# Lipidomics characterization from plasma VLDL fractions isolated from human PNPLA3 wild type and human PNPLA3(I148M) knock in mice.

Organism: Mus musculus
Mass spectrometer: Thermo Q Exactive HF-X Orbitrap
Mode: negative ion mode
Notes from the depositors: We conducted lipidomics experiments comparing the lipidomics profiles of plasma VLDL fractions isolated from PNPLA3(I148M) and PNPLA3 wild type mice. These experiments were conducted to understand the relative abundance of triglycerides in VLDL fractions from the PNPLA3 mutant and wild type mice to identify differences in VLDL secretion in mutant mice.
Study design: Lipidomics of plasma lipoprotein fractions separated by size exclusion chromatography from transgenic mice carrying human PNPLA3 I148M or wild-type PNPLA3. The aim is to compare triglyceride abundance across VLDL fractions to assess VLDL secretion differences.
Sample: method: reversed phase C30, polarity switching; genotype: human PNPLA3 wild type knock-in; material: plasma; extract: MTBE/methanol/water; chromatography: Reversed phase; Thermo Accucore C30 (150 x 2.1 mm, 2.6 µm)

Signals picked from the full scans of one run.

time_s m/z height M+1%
1254 241.144 5.8e4 -
1255 456.898 1.3e5 -
1255 677.683 1.0e5 -
1255 542.855 9.7e4 -
1255 399.151 9.0e4 -
1255 253.089 8.1e4 -
1255 863.844 7.9e4 -
1255 504.879 7.0e4 -
1255 540.509 6.7e4 -
1255 401.926 5.8e4 -
1256 466.945 1.3e5 -
1256 538.530 1.1e5 -
1256 231.049 7.4e4 -
1257 384.084 1.1e5 -
1257 584.907 9.4e4 -
1257 227.115 8.9e4 -
1257 362.942 8.6e4 -
1257 530.935 7.3e4 -
1257 203.020 7.2e4 -
1257 496.484 6.8e4 -
1257 484.447 5.6e4 -
1258 557.835 2.0e5 -
1258 581.533 1.3e5 -
1258 524.514 9.1e4 -
1258 568.891 8.7e4 -
1258 735.725 8.0e4 -
1258 538.927 7.4e4 -
1259 245.989 1.1e5 -
1259 266.911 1.0e5 -
1259 482.467 8.6e4 -
1259 468.451 1.1e5 -
1259 238.008 8.9e4 -
1259 269.140 8.0e4 -
1259 315.142 7.7e4 -
1260 506.872 9.8e4 -
1261 243.060 1.1e5 -
1261 429.357 6.5e4 -
1262 249.117 9.7e4 -
1262 608.847 8.8e4 -
1262 534.867 8.2e4 -
1262 798.608 7.8e4 -
1263 636.640 8.6e4 -
1263 604.852 6.9e4 -
1264 329.097 9.2e4 -
1264 719.588 7.9e4 -
1264 426.951 7.9e4 -
1265 572.888 1.2e5 -
1265 253.089 7.8e4 -
1265 230.042 7.8e4 -
1266 586.904 1.1e5 -
1266 426.985 9.0e4 -
1266 691.698 7.6e4 -
1266 574.885 6.7e4 -
1266 554.505 6.2e4 -
1267 854.962 1.4e5 -
1268 580.577 1.3e5 -
1268 248.829 1.1e5 -
1268 460.892 1.0e5 -
1268 375.164 7.8e4 -
1269 503.907 9.8e4 -
1269 505.904 9.7e4 -
1269 304.127 7.4e4 -
1269 485.162 7.4e4 -
1269 650.654 7.3e4 -
1269 245.989 7.3e4 -
1269 471.943 7.3e4 -
1270 262.990 1.3e5 -
1270 269.140 1.2e5 -
1270 227.028 1.2e5 -
1270 427.157 9.6e4 -
1270 470.914 7.3e4 -
1271 292.090 1.3e5 -
1271 836.815 9.8e4 -
1272 490.859 1.2e5 -
1272 246.977 9.9e4 -
1272 469.914 9.5e4 -
1272 201.113 8.0e4 -
1272 719.587 8.0e4 -
1272 590.833 7.2e4 -
1273 494.853 9.5e4 -
1273 356.980 7.7e4 -
1273 413.091 2.3e5 -
1273 396.892 1.5e5 -
1273 386.130 1.2e5 -
1273 257.126 1.2e5 -
1273 344.091 1.2e5 -
1273 329.159 1.2e5 -
1273 385.135 1.1e5 -
1273 301.526 8.5e4 -
1273 562.943 6.1e4 -
1274 467.948 1.8e5 -
1274 656.887 1.8e5 -
1274 484.955 1.7e5 -
1274 362.942 1.7e5 -
1274 294.953 1.5e5 -
1274 421.943 1.4e5 -
1274 274.977 1.1e5 -
1274 249.119 1.0e5 -
1274 439.889 1.0e5 -
1274 584.841 9.8e4 -
1274 622.624 9.1e4 -
1274 249.034 8.5e4 -
1274 414.985 6.8e4 -
1275 204.970 2.1e5 -
1275 399.960 1.9e5 -
1275 442.895 1.9e5 -
1275 285.968 1.7e5 -
1275 241.095 1.4e5 -
1275 535.935 1.3e5 -
1275 321.944 1.3e5 -
1275 376.904 1.3e5 -
1275 737.582 1.2e5 -
1275 402.985 1.2e5 -
1275 697.661 1.2e5 -
1275 407.146 1.1e5 -
1275 253.089 1.1e5 -
1275 244.107 9.9e4 -
1275 399.150 9.0e4 -
1275 536.885 8.3e4 -
1275 334.998 8.3e4 -
1275 225.897 8.1e4 -
1275 312.919 7.8e4 -
1275 208.049 7.0e4 -
1275 300.132 6.4e4 -
1276 374.907 2.2e5 -
1276 446.907 1.9e5 -
1276 212.988 1.6e5 -
1276 346.998 1.6e5 -
1276 333.939 1.6e5 -
1276 264.934 1.6e5 -
1276 489.930 1.4e5 -
1276 314.109 1.3e5 -
1276 401.926 1.3e5 -
1276 229.038 1.2e5 -
1276 286.027 1.2e5 -
1276 588.836 1.2e5 -
1276 278.111 1.2e5 -
1276 743.596 1.1e5 -
1276 557.917 1.1e5 -
1276 279.010 1.0e5 -
1276 404.930 9.9e4 -
1276 266.075 9.3e4 -
1276 470.973 8.8e4 -
1276 286.116 8.1e4 -
1276 468.897 8.0e4 -
1276 480.959 7.9e4 -
1276 568.540 7.6e4 -
1276 387.164 6.7e4 -
1277 510.882 1.4e5 -
1277 458.392 1.3e5 -
1277 367.907 1.1e5 -
1277 331.113 1.1e5 -
1277 301.077 8.6e4 -
1277 400.109 8.6e4 -
1277 262.124 7.6e4 -
1278 500.907 1.3e5 -
1278 342.054 1.2e5 -
1278 514.894 1.2e5 -
1278 221.154 1.0e5 -
1278 429.357 9.8e4 -
1278 280.967 8.5e4 -
1278 578.870 8.5e4 -
1278 372.127 8.3e4 -
1278 371.169 7.9e4 -
1279 250.981 1.3e5 -
1279 249.150 1.2e5 -
1279 556.872 1.2e5 -
1279 371.902 1.1e5 -
1279 709.675 9.1e4 -
1279 710.649 6.3e4 -
1280 249.010 1.3e5 -
1280 501.441 1.1e5 -
1280 249.213 9.6e4 -
1280 317.966 7.4e4 -
1280 229.108 6.3e4 -
1280 492.856 1.2e5 -
1280 534.867 9.6e4 -
1280 470.913 9.2e4 -
1280 362.876 7.9e4 -
1280 404.095 6.2e4 -
1283 609.586 1.3e5 -
1283 719.731 8.0e4 -
1283 229.916 6.0e4 -
1284 508.894 1.6e5 -
1284 468.451 8.9e4 -
1284 586.904 8.4e4 -
1284 247.795 7.9e4 -
1285 278.111 7.8e4 -
1286 624.603 1.4e5 -
1286 765.733 8.4e4 -
1287 570.891 1.1e5 -
1287 891.876 9.4e4 -
1287 540.509 8.7e4 -
1287 496.483 7.3e4 -
1287 231.049 6.3e4 -
1287 384.949 1.3e5 -
1287 622.862 6.7e4 -
1288 719.588 1.1e5 -
1288 245.989 9.1e4 -
1288 457.168 9.1e4 -
1288 584.842 7.4e4 -
1290 665.649 9.1e4 -
1290 230.042 8.6e4 -
1290 247.094 8.4e4 -
1290 606.849 7.9e4 -
1291 454.436 9.8e4 -
1291 568.891 8.0e4 -
1291 228.994 7.8e4 -
1291 208.073 6.9e4 -
1292 584.907 7.8e4 -
1292 394.977 6.0e4 -
1293 572.888 1.3e5 -
1293 620.866 1.1e5 -
1293 709.675 9.5e4 -
1293 510.498 8.8e4 -
1294 224.943 1.7e5 -
1294 231.049 7.8e4 -
1294 494.971 6.8e4 -
1295 250.981 9.2e4 -
1295 400.109 8.2e4 -
1295 301.524 7.7e4 -
1295 383.119 6.6e4 -
1295 246.121 8.4e4 -
1296 677.683 1.4e5 -
1296 314.109 1.1e5 -
1296 492.856 1.0e5 -
1296 426.951 9.7e4 -
1296 584.841 8.5e4 -
1296 793.766 6.6e4 -
1297 333.939 1.4e5 -
1297 656.886 1.3e5 -
1297 365.135 8.7e4 -
1297 342.054 7.7e4 -
1297 572.822 7.6e4 -
1297 315.143 7.5e4 -
1298 613.567 2.0e5 -
1298 510.883 1.3e5 -
1298 249.220 1.0e5 -
1298 542.855 9.2e4 -
1298 221.154 9.1e4 -
1298 249.023 9.1e4 -
1298 552.545 8.2e4 -
1298 548.883 8.1e4 -
1298 504.878 7.2e4 -
1298 490.859 7.1e4 -
1299 315.104 1.0e5 -
1299 346.998 9.8e4 -
1299 446.906 9.0e4 -
1299 280.931 8.7e4 -
1299 470.914 7.4e4 -
1299 281.944 7.4e4 -
1299 443.374 7.3e4 -
1299 578.870 7.0e4 -
1299 229.131 6.2e4 -
1300 442.895 1.7e5 -
1300 852.965 1.4e5 -
1300 285.968 1.2e5 -
1300 421.943 1.1e5 -
1300 401.926 8.6e4 -
1300 301.077 8.4e4 -
1300 594.965 7.9e4 -
1300 429.136 6.5e4 -
1300 229.937 6.5e4 -
1301 248.949 2.2e5 -
1301 725.694 1.0e5 -
1301 274.977 9.6e4 -
1301 331.113 9.5e4 -
1301 399.150 8.5e4 -
1301 514.894 7.5e4 -
1301 738.707 6.9e4 -
1301 286.116 6.6e4 -
1302 294.180 1.5e5 -
1302 586.838 1.2e5 -
1302 239.129 8.5e4 -
1302 535.935 8.0e4 -
1302 472.912 7.8e4 -
1302 300.976 1.8e5 -
1302 303.914 1.1e5 -
1302 526.475 7.8e4 -
1302 489.930 6.9e4 -
1303 736.587 1.5e5 -
1303 462.323 7.7e4 -
1303 383.353 7.3e4 -
1304 719.588 1.0e5 -
1304 362.876 8.4e4 -
1304 586.903 8.2e4 -
1304 494.853 6.3e4 -
1305 246.978 1.3e5 -
1305 854.962 8.7e4 -
1305 304.127 8.0e4 -
1305 393.130 5.8e4 -
1305 538.959 5.4e4 -
1306 524.514 1.0e5 -
1306 678.687 9.5e4 -
1306 572.888 9.2e4 -
1306 247.094 9.1e4 -
1306 202.918 8.9e4 -
1306 501.442 7.4e4 -
1306 203.021 6.4e4 -
1307 490.859 9.3e4 -
1307 568.892 9.0e4 -
1307 609.563 9.0e4 -
1307 584.906 8.9e4 -
1307 538.529 8.4e4 -
1307 470.914 7.8e4 -
1308 224.946 1.8e5 -
1308 248.730 1.8e5 -
1308 329.159 1.2e5 -
1308 444.973 7.3e4 -
1308 281.944 5.8e4 -
1309 264.934 1.1e5 -
1309 244.107 9.5e4 -
1309 494.972 8.1e4 -
1309 237.088 7.8e4 -
1309 919.907 1.2e5 -
1309 247.795 9.4e4 -
1309 482.467 9.1e4 -
1309 568.540 8.1e4 -
1309 312.033 7.7e4 -
1309 548.884 7.5e4 -
1309 454.436 7.3e4 -
1309 307.109 6.6e4 -
1310 608.608 1.5e5 -
1310 637.617 1.4e5 -
1310 588.836 1.1e5 -
1310 201.113 8.4e4 -
1310 394.977 7.5e4 -
1311 200.919 1.2e5 -
1311 333.938 1.1e5 -
1311 372.127 1.0e5 -
1311 892.879 9.1e4 -
1311 215.128 7.2e4 -
1312 248.939 2.3e5 -
1312 609.586 1.1e5 -
1312 497.440 9.6e4 -
1312 249.219 9.6e4 -
1312 429.357 8.5e4 -
1312 460.892 8.3e4 -
1313 468.451 1.1e5 -
1313 596.572 9.3e4 -
1313 650.655 8.9e4 -
1313 766.738 6.6e4 -
1313 457.168 5.3e4 -
1314 798.608 1.1e5 -
1314 247.094 1.0e5 -
1315 458.895 1.6e5 -
1315 384.948 1.4e5 -
1315 375.164 8.9e4 -
1315 202.918 8.4e4 -
1315 733.745 8.0e4 -
1316 313.047 1.9e5 -
1316 765.734 1.4e5 -
1316 737.581 8.9e4 -
1316 761.776 8.0e4 -
1316 228.994 7.6e4 -
1316 227.028 1.0e5 -
1316 365.135 9.8e4 -
1316 472.408 9.7e4 -
1316 286.116 8.7e4 -
1316 793.765 8.1e4 -
1316 202.929 6.4e4 -
1317 665.649 1.0e5 -
1318 236.930 7.9e4 -
1319 250.981 1.2e5 -
1319 248.830 1.1e5 -
1319 230.042 1.0e5 -
1319 239.129 9.9e4 -
1319 429.358 9.8e4 -
1319 609.564 9.4e4 -
1319 243.060 9.3e4 -
1319 506.873 9.3e4 -
1319 440.420 9.0e4 -
1319 553.523 7.5e4 -
1320 317.097 1.5e5 -
1320 269.140 1.2e5 -
1320 525.452 1.1e5 -
1320 231.048 1.1e5 -
1320 568.890 6.9e4 -
1321 793.630 1.1e5 -
1322 510.497 1.1e5 -
1323 400.109 9.7e4 -
1323 315.143 8.3e4 -
1324 314.109 8.4e4 -
1324 247.795 8.2e4 -
1324 748.620 7.4e4 -
1324 444.974 7.3e4 -
1324 542.856 1.3e5 -
1324 682.644 1.1e5 -
1324 737.583 1.1e5 -
1324 581.534 9.2e4 -
1325 257.940 1.0e5 -
1326 248.827 1.1e5 -
1326 458.393 9.7e4 -
1327 224.945 1.9e5 -
1327 285.967 1.1e5 -
1328 367.907 9.9e4 -
1329 553.503 1.5e5 -
1329 484.447 9.7e4 -
1329 278.111 8.5e4 -
1329 227.028 8.0e4 -
